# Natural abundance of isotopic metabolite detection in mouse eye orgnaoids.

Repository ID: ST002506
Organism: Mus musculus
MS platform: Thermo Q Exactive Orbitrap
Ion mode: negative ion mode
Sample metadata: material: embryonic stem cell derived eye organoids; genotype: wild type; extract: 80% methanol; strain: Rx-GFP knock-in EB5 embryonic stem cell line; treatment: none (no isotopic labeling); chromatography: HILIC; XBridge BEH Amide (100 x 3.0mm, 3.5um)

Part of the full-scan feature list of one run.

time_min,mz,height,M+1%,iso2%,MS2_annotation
9.74,117.019,8.1e6,3,-,C4H5O4-
9.74,108.013,4.4e6,2,5,
9.77,89.025,2.2e8,-,-,
9.77,73.030,1.1e6,-,-,
9.79,180.088,4.9e6,6,-,
9.79,60.017,1.8e6,-,-,
9.85,74.025,8.3e6,-,-,
9.85,245.054,1.3e6,10,6,
9.85,411.982,1.0e6,12,19,
9.87,88.041,1.9e7,-,-,
9.87,216.028,1.5e7,6,6,
9.87,131.091,2.8e6,-,-,
9.87,60.017,2.0e6,-,-,
9.87,314.005,9.5e5,11,17,
9.90,118.051,9.8e7,0,1,C4H8NO3-
9.90,275.065,1.3e7,8,6,
9.90,246.038,1.8e6,7,8,
9.93,89.025,2.2e8,-,-,
9.96,119.054,4.6e6,13,1,
9.98,129.056,3.8e6,-,-,
9.98,89.022,1.8e6,-,-,
10.01,259.091,1.1e7,7,1,
10.01,74.025,1.0e7,-,-,
10.01,89.022,1.6e6,-,-,
10.01,180.067,1.3e6,-,-,
10.01,298.031,1.2e6,9,7,
10.04,200.054,3.4e7,6,1,
10.04,91.051,2.3e6,-,-,
10.04,230.064,1.9e6,8,-,
10.04,174.041,1.9e6,7,-,
10.04,238.994,1.5e6,8,7,
10.04,380.034,1.4e6,9,9,
10.04,89.048,1.0e6,-,-,
10.06,282.057,4.6e6,8,2,
10.06,462.037,1.2e6,15,-,
10.14,88.041,9.4e6,-,-,
10.17,364.060,3.6e6,12,2,
10.17,446.063,2.4e6,12,-,
10.17,528.066,1.5e6,18,-,
10.20,403.000,3.4e6,-,-,
10.20,485.003,2.3e6,16,-,
10.20,567.008,2.0e6,17,10,
10.20,170.043,1.2e6,7,-,
10.20,610.073,9.6e5,19,-,
10.22,88.041,9.4e6,-,-,
10.25,89.025,1.6e8,-,-,
10.25,60.017,2.1e6,-,-,
10.28,92.035,2.2e7,-,-,
10.28,141.011,1.8e6,-,-,
10.28,116.972,1.7e6,-,-,
10.28,127.001,1.7e6,-,-,
10.28,180.067,1.6e6,-,-,
10.28,198.075,1.1e6,-,-,
10.31,171.028,1.7e7,5,-,
10.31,320.034,1.8e6,10,-,
10.31,174.038,1.8e6,-,-,
10.31,335.034,1.3e6,-,-,
10.31,141.062,9.4e5,-,-,
10.31,417.037,9.4e5,12,-,
10.33,164.039,6.0e6,5,4,
10.33,246.042,2.5e6,7,4,
10.33,484.040,1.0e6,17,-,
10.36,156.028,8.8e6,4,-,
10.36,402.037,1.7e6,-,-,
10.36,238.031,1.3e6,8,-,
10.36,410.062,1.1e6,-,-,
10.41,306.076,4.3e6,12,2,
10.41,90.028,4.0e6,-,-,
10.41,328.059,2.0e6,-,-,
10.41,133.014,2.0e6,-,-,Malic acid; C4H6O5 [M-H]-
10.44,146.046,4.8e7,5,1,
10.44,168.028,8.2e6,5,-,
10.44,250.031,7.5e6,7,1,
10.44,128.035,6.2e6,4,-,
10.44,228.049,4.4e6,7,-,
10.44,332.034,3.6e6,10,-,
10.44,414.037,2.4e6,12,-,
10.44,578.044,1.4e6,18,-,
10.44,166.082,1.2e6,-,-,
10.47,496.040,1.8e6,17,-,
10.47,141.011,1.6e6,-,-,
10.47,102.057,1.0e6,-,-,
10.47,660.049,9.7e5,20,-,
10.50,88.041,9.1e6,5,-,
10.50,145.062,9.1e6,6,-,C5H9N2O3-
10.50,227.065,4.5e6,8,-,
10.50,133.014,4.1e6,4,-,Malic acid; C4H6O5 [M-H]-
10.50,212.090,1.7e6,10,-,
10.50,253.030,1.4e6,-,-,
10.50,309.068,1.0e6,12,-,
10.55,90.028,3.6e6,-,-,
10.66,186.038,2.4e7,6,1,
10.66,104.036,1.8e7,-,-,
10.66,132.030,6.7e6,5,-,
10.66,350.045,3.2e6,11,3,
10.66,268.041,2.9e6,10,-,
10.66,432.048,2.8e6,14,3,
10.66,231.060,2.3e6,8,-,
10.66,514.050,2.1e6,14,5,
10.66,596.054,1.4e6,18,8,
